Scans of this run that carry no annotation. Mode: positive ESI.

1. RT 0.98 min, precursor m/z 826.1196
'622.031','100' | '188.070','26' | '205.097','15' | '623.033','14' | '624.029','3' | '203.051','3' | '644.013','3' | '189.074','3' | '146.060','2' | '540.011','2'

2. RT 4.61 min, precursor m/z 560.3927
'560.395','100'

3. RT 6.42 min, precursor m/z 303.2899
'284.296','100' | '106.086','57' | '88.076','44' | '285.295','31'

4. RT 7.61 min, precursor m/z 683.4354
'683.433','100' | '683.342','3'

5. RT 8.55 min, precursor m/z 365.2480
'365.249','100' | '161.135','12' | '163.113','11' | '177.129','10' | '189.129','10' | '309.187','10' | '135.117','10' | '215.144','8' | '133.100','7' | '172.122','6' | '310.187','6' | '119.087','6' | '347.237','5' | '201.125','5'

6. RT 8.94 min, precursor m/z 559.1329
'559.131','100' | '357.068','12' | '223.065','9' | '225.056','6' | '301.059','6' | '299.063','5' | '355.067','5' | '287.006','4' | '285.012','4' | '300.064','4' | '286.009','3' | '356.069','3' | '302.062','3' | '358.069','3' | '227.039','3' | '226.044','2' | '224.062','2' | '371.103','2' | '373.098','2' | '283.052','2' | '209.029','1' | '372.107','1'

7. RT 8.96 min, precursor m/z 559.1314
'559.131','100' | '301.061','12' | '357.070','11' | '223.064','10' | '225.060','9' | '299.063','8' | '287.004','6' | '227.039','5' | '355.068','5' | '356.071','5' | '286.011','5' | '224.065','4' | '358.069','4' | '300.066','4' | '226.046','3' | '285.012','3' | '302.064','2' | '288.005','2' | '373.101','2' | '283.048','2' | '268.998','2' | '73.048','1' | '359.063','1' | '374.094','1' | '268.001','1' | '375.084','1'

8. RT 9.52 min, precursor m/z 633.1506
'633.150','100' | '357.067','17' | '356.072','9' | '355.070','8' | '299.063','8' | '223.064','8' | '301.060','8' | '285.010','6' | '287.008','5' | '358.070','5' | '373.099','5' | '225.058','5' | '300.064','4' | '361.028','4' | '224.062','4' | '372.102','3' | '286.009','2' | '360.031','2' | '288.009','2' | '359.031','2' | '227.041','2' | '431.086','2' | '371.101','2' | '302.055','2' | '226.045','2' | '167.057','2' | '281.050','1' | '73.048','1'

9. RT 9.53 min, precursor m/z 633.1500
'633.150','100' | '357.069','18' | '223.062','11' | '301.059','11' | '355.070','9' | '356.071','9' | '299.064','9' | '285.010','8' | '358.071','6' | '287.006','6' | '225.060','6' | '300.062','5' | '224.067','5' | '286.010','4' | '373.099','4' | '361.028','4' | '360.029','4' | '359.031','3' | '227.041','3' | '302.059','2' | '359.061','2' | '431.083','2' | '167.058','2' | '268.992','2' | '374.100','2' | '343.014','2' | '281.051','1' | '226.046','1'

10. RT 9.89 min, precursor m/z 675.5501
'184.074','100' | '675.552','55' | '236.238','19' | '185.078','11' | '254.245','7' | '264.268','6' | '575.495','6' | '565.520','5'

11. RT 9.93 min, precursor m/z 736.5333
'736.534','100' | '184.074','83' | '734.564','7' | '185.076','5' | '482.309','2' | '124.999','1' | '186.080','1' | '577.507','1' | '451.345','1' | '496.348','1'

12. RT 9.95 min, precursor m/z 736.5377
'736.533','100' | '184.074','70' | '734.576','5' | '185.074','3' | '184.033','2' | '125.001','1' | '496.340','1' | '551.501','1' | '592.533','1' | '306.283','1' | '482.315','1' | '733.556','1'

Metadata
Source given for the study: food metagenome
MS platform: maXis
Sample: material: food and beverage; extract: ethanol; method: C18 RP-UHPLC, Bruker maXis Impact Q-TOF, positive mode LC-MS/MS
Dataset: Global Foodomics dataset 3500
Keywords: food
